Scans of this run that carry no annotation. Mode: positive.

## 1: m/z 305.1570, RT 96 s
mz_values = [172.0431, 242.9485, 252.9328, 257.0312, 261.1160, 261.9112, 266.0664, 275.8850, 283.9145, 287.1286, 288.0340, 288.9301, 303.1417, 305.1589]
intensity_values = [7, 7, 8, 6, 6, 11, 7, 8, 12, 9, 7, 6, 7, 100]

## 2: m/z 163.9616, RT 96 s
mz_values = [83.0868, 84.9612, 110.9751, 134.0474, 142.9821, 143.0449, 153.0137, 162.0259]
intensity_values = [31, 46, 42, 50, 100, 35, 7, 33]

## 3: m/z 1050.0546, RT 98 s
mz_values = [126.0479, 129.0508, 670.2150, 799.2473, 867.1187, 908.6303, 922.0026, 929.6185, 930.6384, 936.7480, 944.0091, 1005.9923, 1006.9674, 1023.9839]
intensity_values = [7, 100, 14, 8, 12, 10, 16, 8, 8, 9, 17, 8, 7, 11]

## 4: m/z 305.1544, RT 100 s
mz_values = [151.0552, 211.0780, 243.8666, 251.9251, 252.9085, 260.2363, 260.9123, 266.8934, 266.9614, 267.9115, 272.9303, 281.0136, 282.9135, 305.1549]
intensity_values = [9, 7, 6, 8, 8, 9, 8, 10, 8, 18, 8, 7, 9, 100]

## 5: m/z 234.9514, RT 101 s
mz_values = [151.0299, 171.0355, 173.0496, 175.9974, 176.9309, 189.0476, 198.9288, 199.9337, 201.1343, 205.9375, 207.0561, 216.9480, 219.0769, 234.9537]
intensity_values = [8, 8, 14, 8, 10, 8, 31, 15, 9, 22, 21, 19, 9, 100]

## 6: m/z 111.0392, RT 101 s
mz_values = [88.0249, 91.0595, 99.0182, 106.0339]
intensity_values = [26, 19, 100, 73]

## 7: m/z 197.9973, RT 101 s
mz_values = [140.1479, 156.9795, 174.9858, 175.2039, 176.0088, 176.9759, 178.0820, 178.9816, 179.9877, 188.1237, 189.0001, 192.9986]
intensity_values = [32, 67, 100, 11, 46, 26, 8, 36, 19, 32, 41, 41]

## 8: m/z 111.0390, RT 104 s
mz_values = [74.9761, 79.0191, 88.0219, 108.9589]
intensity_values = [36, 68, 100, 38]

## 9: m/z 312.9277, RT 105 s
mz_values = [99.1194, 217.8865, 219.0752, 232.8562, 245.8769, 258.8995, 274.9904, 276.9101, 288.8890, 292.9046, 294.9197, 296.9185, 306.9553, 312.9277]
intensity_values = [18, 19, 18, 17, 27, 72, 24, 74, 24, 28, 74, 31, 20, 100]

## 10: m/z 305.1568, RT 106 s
mz_values = [145.0814, 209.0687, 214.9184, 231.0190, 232.0493, 248.9397, 251.0765, 259.0793, 259.1190, 259.9483, 266.9592, 279.0780, 295.8238, 305.1558]
intensity_values = [8, 10, 10, 8, 9, 9, 11, 8, 10, 13, 14, 10, 6, 100]

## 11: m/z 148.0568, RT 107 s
mz_values = [95.0249, 106.9412, 117.0344, 119.9604, 120.9778, 122.0411, 126.0420, 132.0264, 139.0520, 143.9858, 148.0562]
intensity_values = [14, 10, 13, 13, 11, 17, 11, 10, 100, 9, 14]

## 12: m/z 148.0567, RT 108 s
mz_values = [84.9583, 84.9738, 98.0512, 112.0068, 126.0436, 126.9016, 127.9725, 133.0928, 139.0511, 139.0885, 139.1626, 144.9859, 145.0135]
intensity_values = [23, 33, 6, 24, 100, 5, 7, 5, 35, 5, 4, 38, 28]

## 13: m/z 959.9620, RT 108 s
mz_values = [395.0949, 628.5004, 683.7155, 714.3886, 726.6959, 733.7369, 752.7207, 780.5981, 789.9965, 797.1895, 834.2496, 898.4498, 958.0156, 959.9628]
intensity_values = [2, 13, 7, 4, 9, 2, 7, 5, 6, 7, 9, 11, 8, 100]

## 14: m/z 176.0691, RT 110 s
mz_values = [106.9897, 125.0028, 133.0215, 140.9644, 142.0565, 147.0200, 148.9726, 154.0621, 156.9720, 157.0133, 158.9678, 159.0080, 167.0748, 176.0690]
intensity_values = [6, 17, 4, 6, 7, 5, 8, 7, 14, 5, 24, 8, 7, 100]

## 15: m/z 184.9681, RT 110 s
mz_values = [84.9648, 106.9608, 108.9552, 109.9615, 115.9739, 124.9718, 130.9657, 136.9456, 142.9844, 143.9854, 156.9743, 164.0340, 166.9928, 184.9702]
intensity_values = [19, 16, 15, 17, 15, 33, 22, 30, 100, 16, 30, 21, 22, 60]

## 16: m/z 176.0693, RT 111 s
mz_values = [97.0070, 130.0047, 134.1149, 136.9632, 138.0545, 138.9659, 141.9440, 154.0592, 156.9618, 158.0030, 158.9674, 158.9910, 169.0230, 176.0700]
intensity_values = [5, 3, 3, 2, 3, 3, 3, 14, 4, 9, 2, 3, 3, 100]

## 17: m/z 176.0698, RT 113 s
mz_values = [98.9811, 104.0289, 120.9785, 133.0181, 134.9812, 138.9625, 138.9926, 142.9857, 154.0557, 156.9653, 158.0060, 158.9680, 159.9704, 176.0703]
intensity_values = [1, 1, 1, 1, 1, 2, 1, 1, 15, 3, 1, 1, 1, 100]

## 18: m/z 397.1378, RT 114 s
mz_values = [263.0802, 307.1043, 351.1324, 352.1364, 353.1432]
intensity_values = [5, 12, 100, 15, 4]

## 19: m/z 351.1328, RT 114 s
mz_values = [207.0534, 231.8945, 239.0508, 251.0784, 252.8726, 261.9149, 269.2024, 307.0595, 307.1209, 315.8728, 325.8737, 335.8812, 349.1817, 351.1295]
intensity_values = [22, 17, 23, 22, 22, 18, 18, 21, 19, 21, 25, 25, 29, 100]

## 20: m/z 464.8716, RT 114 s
mz_values = [166.0848, 290.9015, 314.8587, 329.0822, 332.8768, 351.1284, 368.8847, 373.1119, 386.8941, 393.8289, 394.8698, 399.8404, 428.8549, 446.8612]
intensity_values = [18, 17, 30, 16, 15, 24, 47, 20, 15, 24, 15, 15, 45, 100]

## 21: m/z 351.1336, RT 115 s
mz_values = [104.0684, 180.0313, 233.0613, 252.9104, 254.9169, 262.9242, 263.0753, 323.3766, 331.2220, 332.3954, 341.4052, 349.0040, 349.1860, 351.1384]
intensity_values = [10, 10, 13, 14, 11, 10, 22, 12, 12, 11, 11, 13, 31, 100]

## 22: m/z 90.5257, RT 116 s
mz_values = [79.0200, 88.0350]
intensity_values = [100, 96]

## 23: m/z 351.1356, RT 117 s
mz_values = [207.0549, 251.0654, 258.8787, 271.9431, 273.0534, 282.0753, 293.1848, 307.1081, 307.8637, 325.9536, 331.8790, 334.1397, 349.1791, 351.1348]
intensity_values = [5, 5, 6, 7, 12, 5, 6, 6, 5, 6, 7, 5, 12, 100]

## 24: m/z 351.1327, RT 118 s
mz_values = [232.8874, 244.9051, 263.0802, 264.0849, 269.1071, 278.8639, 281.0796, 284.8661, 307.1041, 308.1084, 331.0109, 331.8823, 349.1821, 351.1355]
intensity_values = [10, 11, 12, 11, 11, 10, 10, 9, 16, 12, 10, 12, 47, 100]

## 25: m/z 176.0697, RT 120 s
mz_values = [119.0018, 125.0034, 132.0435, 145.0483, 154.0570, 156.9640, 157.0134, 158.0052, 162.0637, 163.0299, 176.0697]
intensity_values = [1, 1, 5, 1, 11, 1, 1, 1, 1, 1, 100]

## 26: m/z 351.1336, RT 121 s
mz_values = [153.0641, 207.0470, 219.0520, 237.0664, 255.0518, 257.8526, 263.0415, 263.0802, 263.1597, 263.9020, 288.8876, 307.1095, 349.1815, 351.1364]
intensity_values = [6, 6, 7, 7, 9, 8, 8, 12, 6, 8, 9, 28, 7, 100]

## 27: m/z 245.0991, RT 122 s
mz_values = [86.0961, 207.9910, 216.9762, 227.0092, 230.9258, 232.9636, 245.0997]
intensity_values = [7, 7, 9, 6, 6, 11, 100]

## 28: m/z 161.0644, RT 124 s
mz_values = [84.9598, 100.9891, 113.0376, 117.0390, 119.0024, 125.9863, 126.0432, 138.9928, 139.0520, 143.9942, 145.0165, 147.0572, 148.0581, 161.0643]
intensity_values = [1, 3, 1, 5, 3, 1, 3, 2, 22, 5, 2, 1, 8, 100]

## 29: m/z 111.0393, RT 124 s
mz_values = [88.0251, 97.0257, 100.0352]
intensity_values = [100, 90, 66]

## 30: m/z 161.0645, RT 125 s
mz_values = [84.9610, 102.9701, 117.0394, 125.9872, 126.0438, 131.9750, 135.0518, 138.9945, 139.0511, 143.9952, 148.0561, 149.0622, 152.0587, 161.0650]
intensity_values = [6, 1, 2, 3, 6, 1, 1, 2, 16, 5, 3, 1, 1, 100]

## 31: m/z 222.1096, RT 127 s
mz_values = [128.0995, 133.0867, 141.0687, 153.9976, 154.0611, 159.9699, 167.0013, 170.0591, 184.9792, 185.0824, 189.1364, 198.0201, 216.9718, 222.1122]
intensity_values = [9, 26, 9, 7, 10, 8, 12, 13, 9, 10, 15, 8, 7, 100]

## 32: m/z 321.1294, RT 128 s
mz_values = [136.0784, 224.9287, 232.9326, 238.9329, 240.0652, 241.9414, 260.8657, 264.9502, 271.9189, 277.0986, 307.9552, 317.1050, 319.1376, 321.1311]
intensity_values = [2, 2, 1, 1, 1, 4, 1, 1, 2, 2, 1, 1, 7, 100]

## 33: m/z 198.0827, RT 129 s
mz_values = [123.0393, 132.0437, 138.9681, 154.0565, 157.0214, 163.0271, 167.0607, 175.0264, 176.0694, 177.0679, 178.9783, 184.9558, 189.0409, 198.0829]
intensity_values = [1, 1, 1, 9, 1, 1, 1, 1, 10, 1, 2, 1, 1, 100]

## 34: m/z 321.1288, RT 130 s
mz_values = [173.0752, 176.9323, 201.1058, 206.8764, 226.8960, 232.9372, 247.0492, 253.9026, 275.0931, 292.9311, 299.9001, 319.1312, 319.1795, 321.1282]
intensity_values = [27, 22, 28, 23, 23, 27, 25, 23, 41, 24, 23, 74, 25, 100]

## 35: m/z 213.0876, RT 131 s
mz_values = [160.0576, 161.0569, 162.0206, 172.9657, 184.0724, 188.9606, 191.0705, 193.0400, 194.9893, 195.1218, 196.1254, 202.9495, 207.0453, 213.0880]
intensity_values = [29, 18, 14, 18, 15, 16, 16, 16, 15, 16, 14, 24, 13, 100]

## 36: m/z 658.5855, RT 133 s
mz_values = [154.0571, 155.0518, 176.0680, 198.0828, 199.0850, 200.0805, 219.0533, 223.1088, 307.1166, 339.0135, 371.8419, 397.3199, 445.0910, 468.7332]
intensity_values = [6, 5, 10, 100, 10, 5, 6, 5, 8, 5, 5, 5, 5, 5]

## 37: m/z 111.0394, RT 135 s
mz_values = [81.5191, 88.0233, 91.9799, 97.0320, 99.5310, 108.5350]
intensity_values = [21, 18, 27, 23, 100, 41]

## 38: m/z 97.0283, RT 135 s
mz_values = [78.9981]
intensity_values = [100]

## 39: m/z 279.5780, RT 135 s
mz_values = [153.0558, 170.0531, 185.0785, 196.1249, 207.0492, 210.0781, 234.0794, 251.0795, 253.9707, 259.0641, 261.1718, 268.0694, 269.9199, 277.0774]
intensity_values = [21, 18, 23, 18, 29, 20, 20, 19, 34, 21, 19, 100, 46, 64]

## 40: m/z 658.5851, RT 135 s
mz_values = [198.0813, 200.0783, 244.1755, 262.9185, 301.9097, 313.2007, 313.7918, 329.8647, 473.7927, 498.8209, 534.7537, 585.1221, 600.7537, 641.8063]
intensity_values = [100, 18, 12, 10, 13, 8, 12, 9, 11, 7, 9, 8, 9, 17]

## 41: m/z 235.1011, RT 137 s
mz_values = [123.0349, 129.0635, 160.0565, 167.0645, 182.0695, 193.9438, 198.9279, 200.8987, 202.9366, 213.0874, 216.9429, 218.9326, 219.0487, 235.1004]
intensity_values = [5, 5, 21, 6, 25, 7, 8, 5, 6, 6, 22, 4, 4, 100]

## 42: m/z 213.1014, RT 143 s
mz_values = [117.9942, 121.0091, 122.9648, 142.9896, 170.9694, 176.9651, 189.0188, 195.0307, 196.1308, 202.9489, 203.1167, 205.0724, 209.9535, 211.0938]
intensity_values = [70, 84, 73, 100, 72, 86, 84, 85, 79, 98, 97, 93, 85, 83]

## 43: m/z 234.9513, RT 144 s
mz_values = [75.0572, 145.0198, 147.1094, 149.0124, 163.0281, 184.9417, 189.0452, 198.9374, 207.0608, 209.9550, 216.9378, 222.0805, 225.9050, 234.9523]
intensity_values = [10, 7, 8, 6, 9, 8, 13, 9, 7, 9, 27, 10, 6, 100]

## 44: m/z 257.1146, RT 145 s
mz_values = [154.0540, 154.0710, 167.0622, 182.0694, 184.0685, 189.0765, 191.0738, 196.0014, 204.0880, 226.0939, 235.0973, 237.0683, 239.1497, 257.1158]
intensity_values = [3, 3, 7, 13, 3, 8, 3, 4, 12, 4, 4, 3, 5, 100]

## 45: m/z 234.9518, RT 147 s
mz_values = [107.0703, 119.0265, 123.0202, 137.0601, 138.0602, 167.0472, 168.0807, 174.0665, 193.0622, 198.9287, 203.0807, 207.0518, 216.9380, 234.9497]
intensity_values = [16, 13, 12, 15, 18, 19, 17, 18, 23, 38, 17, 12, 29, 100]

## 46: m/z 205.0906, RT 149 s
mz_values = [139.0546, 146.0385, 161.0659, 162.0729, 163.0273, 174.0798, 175.0620, 181.0108, 183.0774, 184.0782, 186.9253, 188.9773, 189.0464, 205.0906]
intensity_values = [4, 4, 4, 4, 4, 4, 4, 3, 11, 13, 3, 4, 4, 100]

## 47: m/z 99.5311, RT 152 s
mz_values = [76.5151, 81.5245, 88.0231, 88.5229, 89.0256, 90.5247, 97.0296, 99.5305]
intensity_values = [24, 20, 89, 16, 19, 46, 34, 100]

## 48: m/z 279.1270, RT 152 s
mz_values = [167.0641, 176.0678, 182.0731, 189.0748, 204.0817, 211.0889, 212.9230, 215.8957, 216.9704, 226.0980, 230.9294, 239.9377, 269.9190, 279.1264]
intensity_values = [8, 6, 7, 8, 13, 8, 5, 5, 5, 7, 7, 6, 7, 100]

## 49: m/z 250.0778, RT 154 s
mz_values = [87.0441, 107.0506, 115.0389, 133.0489, 158.9977, 172.0656, 176.0288, 184.0561, 193.0659, 219.0150, 232.9211, 237.0254, 241.0723, 250.0773]
intensity_values = [6, 16, 11, 9, 9, 8, 8, 16, 25, 10, 8, 6, 12, 100]

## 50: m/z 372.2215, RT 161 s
mz_values = [103.0765, 147.1012, 160.0557, 235.1160, 253.0331, 293.8990, 297.1656, 318.6766, 325.8520, 349.1373, 351.8663, 355.2000, 356.2053, 372.2233]
intensity_values = [21, 40, 18, 24, 18, 28, 18, 20, 18, 27, 16, 100, 30, 36]

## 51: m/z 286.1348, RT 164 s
mz_values = [92.0493, 101.0646, 108.0459, 152.0574, 156.0114, 157.0178, 167.0627, 169.0761, 174.0737, 189.0773, 211.0916, 233.0676, 251.0826, 286.1359]
intensity_values = [3, 4, 16, 7, 42, 3, 7, 3, 8, 23, 8, 4, 5, 100]

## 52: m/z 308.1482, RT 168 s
mz_values = [167.0627, 189.0436, 189.0802, 196.0824, 211.0935, 219.0495, 233.1062, 240.1136, 251.0846, 263.0789, 264.1175, 266.0824, 286.1353, 308.1485]
intensity_values = [2, 2, 2, 2, 3, 2, 4, 2, 2, 2, 2, 2, 11, 100]

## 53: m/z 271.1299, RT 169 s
mz_values = [98.9756, 139.0496, 161.0670, 189.0420, 189.9064, 216.9389, 227.1045, 233.0755, 234.9538, 249.1153, 252.9617, 254.9645, 257.7720, 271.1294]
intensity_values = [9, 8, 11, 12, 9, 15, 11, 10, 30, 28, 34, 13, 8, 100]

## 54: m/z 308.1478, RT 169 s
mz_values = [171.0310, 174.0703, 189.0420, 189.0760, 194.9090, 196.0883, 211.0921, 218.0943, 220.0977, 233.0675, 233.1030, 286.1354, 306.1525, 308.1491]
intensity_values = [4, 9, 9, 12, 4, 4, 16, 4, 4, 8, 10, 8, 4, 100]

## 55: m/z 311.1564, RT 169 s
mz_values = [89.0603, 133.0864, 145.0834, 151.0495, 177.1140, 195.1234, 221.1439, 223.1475, 236.1638, 294.9195, 295.1786, 300.8983, 309.1431, 311.1536]
intensity_values = [48, 97, 14, 14, 49, 18, 14, 14, 15, 17, 27, 12, 19, 100]

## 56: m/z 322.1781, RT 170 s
mz_values = [89.0613, 131.0674, 133.0860, 145.0839, 173.0711, 177.1121, 199.0927, 233.9081, 233.9378, 248.1234, 261.1310, 299.9053, 305.1568, 317.1551]
intensity_values = [100, 21, 47, 13, 11, 16, 14, 11, 13, 18, 27, 19, 36, 27]

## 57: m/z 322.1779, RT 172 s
mz_values = [89.0601, 145.0833, 148.0952, 174.0697, 174.0823, 181.0525, 205.0236, 233.9355, 277.0952, 280.8873, 290.8950, 296.9095, 299.8982, 305.1573]
intensity_values = [91, 80, 58, 50, 55, 99, 50, 62, 100, 53, 86, 55, 62, 49]

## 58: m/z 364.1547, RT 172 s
mz_values = [109.0289, 133.0873, 162.9676, 179.0407, 189.0505, 207.0515, 231.0960, 248.0826, 249.1139, 311.8342, 318.9054, 339.9042, 341.1538, 341.6600]
intensity_values = [9, 9, 9, 9, 14, 13, 9, 10, 16, 11, 10, 9, 100, 25]

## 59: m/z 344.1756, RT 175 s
mz_values = [89.0599, 95.0857, 114.0541, 133.0858, 254.1391, 255.1437, 261.1299, 326.1608, 344.1705]
intensity_values = [11, 6, 9, 14, 100, 19, 5, 11, 20]

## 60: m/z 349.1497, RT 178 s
mz_values = [139.1110, 181.0463, 189.0439, 229.1435, 230.1505, 233.0702, 251.0792, 277.0954, 303.1103, 320.1527, 321.1240, 326.1504, 326.6505, 328.1452]
intensity_values = [8, 8, 14, 72, 10, 27, 20, 22, 16, 7, 9, 100, 47, 10]

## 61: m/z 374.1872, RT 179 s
mz_values = [89.0600, 133.0859, 189.0817, 198.0873, 233.0751, 233.1016, 277.1279, 305.1572, 333.1272, 352.1774, 352.6722, 366.2054, 366.7136, 374.1877]
intensity_values = [5, 3, 2, 1, 4, 3, 4, 2, 2, 7, 3, 5, 2, 100]

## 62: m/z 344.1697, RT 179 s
mz_values = [95.0871, 114.0527, 137.0608, 181.0481, 254.1372, 255.1410, 326.1576, 344.1689]
intensity_values = [6, 4, 6, 6, 100, 18, 8, 35]

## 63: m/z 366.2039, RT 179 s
mz_values = [89.0605, 101.0622, 133.0854, 151.0974, 173.0814, 177.1110, 193.0613, 200.0424, 225.1215, 261.1278, 269.1402, 308.9078, 349.1836, 361.1839]
intensity_values = [100, 30, 90, 24, 56, 25, 21, 21, 32, 23, 20, 26, 33, 37]

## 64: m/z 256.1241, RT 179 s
mz_values = [157.0809, 161.0629, 200.9241, 233.9659, 234.1116, 234.9524, 236.9510, 239.0443, 239.1521, 251.0744, 251.9353, 253.0574, 254.2621, 256.1247]
intensity_values = [10, 16, 14, 10, 18, 28, 47, 10, 44, 11, 10, 12, 10, 100]

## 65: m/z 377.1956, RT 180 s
mz_values = [133.0859, 224.8861, 226.1052, 239.1552, 245.1293, 254.8725, 280.9108, 319.1581, 334.1263, 367.2109, 374.6902, 375.1931, 375.6933, 377.1951]
intensity_values = [5, 2, 2, 2, 2, 2, 2, 2, 2, 4, 9, 8, 3, 100]

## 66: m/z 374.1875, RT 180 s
mz_values = [167.0884, 189.0800, 198.0857, 207.0544, 233.0674, 277.0943, 305.0907, 340.1837, 348.1561, 348.6570, 350.1627, 352.1765, 366.2036, 374.1900]
intensity_values = [7, 8, 7, 7, 8, 11, 8, 11, 6, 8, 8, 11, 9, 100]

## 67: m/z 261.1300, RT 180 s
mz_values = [133.0097, 139.0495, 181.0839, 189.0460, 190.0934, 191.0608, 203.9159, 207.0581, 207.0849, 233.0688, 234.0929, 236.9417, 247.0684, 261.1309]
intensity_values = [2, 2, 3, 2, 3, 2, 2, 2, 2, 2, 2, 2, 2, 100]

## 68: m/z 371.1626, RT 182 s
mz_values = [137.0952, 145.0161, 189.0436, 191.1495, 207.0537, 233.0678, 251.0798, 261.0693, 277.0949, 316.8437, 326.1416, 348.1602, 348.6630, 349.1660]
intensity_values = [8, 6, 14, 8, 25, 25, 20, 6, 16, 6, 7, 100, 46, 10]

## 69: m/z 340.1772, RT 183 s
mz_values = [97.0337, 166.0507, 189.0066, 226.8730, 240.8826, 269.9208, 286.0479, 298.1048, 299.8911, 306.9005, 311.8953, 322.9117, 338.1115, 340.1808]
intensity_values = [15, 15, 14, 12, 12, 15, 13, 17, 11, 12, 14, 17, 11, 100]

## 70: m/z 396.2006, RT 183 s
mz_values = [177.1171, 232.9380, 233.0687, 305.1740, 321.1524, 340.3661, 366.8851, 371.2230, 374.1856, 375.1926, 380.2397, 388.7198, 389.2178, 396.2037]
intensity_values = [8, 4, 11, 5, 5, 5, 5, 5, 6, 5, 6, 6, 8, 100]

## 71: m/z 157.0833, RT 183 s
mz_values = [95.0833, 102.9687, 113.0355, 120.9805, 123.0889, 124.9757, 133.9845, 138.9922, 141.0938, 142.9835, 143.9869, 157.0851]
intensity_values = [5, 19, 7, 5, 6, 6, 7, 5, 4, 17, 8, 100]

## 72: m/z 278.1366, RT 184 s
mz_values = [163.0252, 183.0824, 196.0937, 212.9140, 233.0693, 240.9330, 248.9350, 251.0796, 255.0677, 256.1225, 258.1349, 266.9510, 269.9200, 278.1372]
intensity_values = [7, 8, 8, 7, 17, 8, 8, 15, 8, 13, 7, 17, 10, 100]

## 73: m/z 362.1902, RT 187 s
mz_values = [87.0419, 89.0599, 90.0638, 133.0849, 142.0926, 155.0992, 177.1066, 222.1397, 298.1007, 323.9898, 332.2215, 340.9426, 359.6953, 362.1883]
intensity_values = [16, 65, 13, 55, 18, 18, 14, 14, 17, 13, 17, 13, 15, 100]

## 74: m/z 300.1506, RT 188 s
mz_values = [133.0833, 161.0636, 168.0726, 183.0737, 196.0861, 203.0617, 205.0912, 207.0534, 233.0725, 240.0846, 251.0753, 277.0974, 278.1387, 300.1513]
intensity_values = [3, 3, 3, 2, 4, 3, 4, 3, 6, 2, 4, 3, 10, 100]

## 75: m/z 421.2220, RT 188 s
mz_values = [89.0611, 133.0852, 167.0687, 177.1134, 193.1499, 201.2166, 283.1838, 284.8583, 317.3737, 330.1052, 360.2706, 368.8885, 396.1874, 421.2235]
intensity_values = [40, 25, 13, 29, 11, 10, 15, 11, 11, 17, 20, 21, 12, 100]

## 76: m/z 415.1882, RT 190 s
mz_values = [133.0853, 233.0756, 251.0796, 262.1156, 272.8811, 277.0931, 349.1144, 368.8781, 370.8700, 378.8731, 381.7079, 392.1856, 392.6842, 396.8524]
intensity_values = [22, 22, 18, 14, 15, 16, 21, 13, 29, 33, 15, 100, 49, 13]

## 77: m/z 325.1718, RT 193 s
mz_values = [123.1151, 211.0463, 222.8855, 233.0665, 254.8831, 257.0714, 277.0914, 299.1161, 302.0762, 304.1090, 304.6760, 311.8979, 323.1743, 325.1729]
intensity_values = [4, 4, 4, 4, 7, 5, 6, 4, 5, 5, 4, 4, 11, 100]

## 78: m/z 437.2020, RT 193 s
mz_values = [189.0427, 207.0537, 233.0677, 251.0818, 277.0992, 326.1481, 370.1748, 403.2146, 403.7086, 405.1232, 412.1609, 414.2000, 414.7040, 415.2024]
intensity_values = [17, 16, 35, 16, 9, 5, 5, 11, 8, 8, 5, 100, 44, 10]

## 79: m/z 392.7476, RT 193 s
mz_values = [89.0608, 133.0859, 134.0896, 166.0905, 175.0928, 177.1123, 188.1043, 193.0823, 210.1194, 221.1380, 232.1347, 239.1553, 283.1817, 331.1644]
intensity_values = [37, 100, 16, 27, 11, 75, 16, 9, 16, 9, 9, 10, 19, 10]

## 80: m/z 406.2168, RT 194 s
mz_values = [89.0608, 133.0861, 155.0975, 164.1050, 177.1132, 199.1254, 221.1380, 239.1512, 243.1508, 265.1646, 327.2003, 371.1307, 403.7133, 406.2174]
intensity_values = [51, 80, 9, 9, 39, 8, 22, 9, 9, 12, 8, 14, 18, 100]

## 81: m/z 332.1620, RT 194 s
mz_values = [103.0746, 133.0876, 151.0814, 177.1132, 202.1025, 205.1373, 258.8974, 270.9192, 276.9161, 277.0982, 294.9204, 312.9309, 322.0052, 332.1604]
intensity_values = [5, 4, 3, 7, 4, 3, 5, 4, 5, 5, 6, 7, 4, 100]

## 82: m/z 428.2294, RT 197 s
mz_values = [89.0603, 133.0855, 155.0982, 177.1132, 188.1047, 199.1273, 221.1393, 243.1531, 254.1424, 283.1746, 425.2260, 425.7228, 426.2244, 428.2307]
intensity_values = [10, 11, 3, 10, 2, 2, 3, 2, 2, 3, 2, 10, 5, 100]

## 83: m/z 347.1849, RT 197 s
mz_values = [216.0549, 233.0744, 233.1032, 271.8535, 291.9915, 293.0912, 297.8934, 299.1305, 301.0929, 330.8284, 332.4047, 336.6618, 345.1774, 347.1871]
intensity_values = [7, 10, 9, 7, 6, 6, 6, 8, 11, 7, 7, 7, 31, 100]

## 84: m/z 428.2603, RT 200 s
mz_values = [89.0829, 123.1466, 131.1062, 133.1217, 134.1213, 177.1597, 199.1757, 221.2003, 271.1414, 283.2498, 284.2547, 382.4605, 393.3499, 415.3795]
intensity_values = [44, 5, 8, 100, 7, 25, 6, 15, 5, 8, 8, 5, 11, 7]

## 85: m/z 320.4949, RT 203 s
mz_values = [189.0458, 197.9097, 213.8764, 218.0942, 233.0689, 241.9345, 243.1059, 260.9065, 275.8826, 277.1035, 282.8899, 284.1400, 284.9148, 311.9086]
intensity_values = [32, 32, 33, 39, 100, 38, 32, 38, 32, 41, 38, 55, 34, 40]

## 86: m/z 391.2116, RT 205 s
mz_values = [103.0381, 103.0754, 133.0855, 143.0954, 155.0953, 193.0374, 317.8477, 326.8477, 370.8825, 377.8367, 386.4770, 389.1102, 389.2031, 391.2123]
intensity_values = [12, 38, 20, 13, 11, 11, 15, 11, 14, 11, 15, 13, 34, 100]

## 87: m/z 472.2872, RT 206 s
mz_values = [89.0595, 117.0937, 131.0715, 133.0862, 134.0891, 142.0924, 146.0947, 155.0976, 177.1100, 221.1375, 233.9859, 239.1456, 283.1740, 327.2007]
intensity_values = [93, 11, 15, 100, 12, 8, 7, 12, 56, 17, 8, 10, 9, 8]

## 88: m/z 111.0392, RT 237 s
mz_values = [75.9434, 79.0126, 91.0270, 91.1160]
intensity_values = [17, 16, 100, 25]

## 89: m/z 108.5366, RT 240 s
mz_values = [79.0183, 82.0183, 88.0212, 105.0153]
intensity_values = [79, 73, 100, 83]

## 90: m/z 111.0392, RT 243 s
mz_values = [79.0187, 88.0238, 90.0227, 97.0279, 99.0030, 99.0133, 100.0291, 102.8828]
intensity_values = [53, 100, 15, 12, 16, 12, 26, 6]

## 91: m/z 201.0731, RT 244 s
mz_values = [153.0919, 159.9692, 164.9435, 176.9669, 177.9819, 178.9802, 182.9691, 184.9672, 184.9982, 194.9868, 201.0728]
intensity_values = [5, 7, 5, 5, 5, 17, 7, 23, 8, 4, 100]

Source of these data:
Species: Homo sapiens
Instrument: maXis
Extract: ethanol-water 1:1
Clinical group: healthy
Method: C18 reverse phase, ESI positive, maXis
Material: facial skin swab
Project: Shiseido skin samples
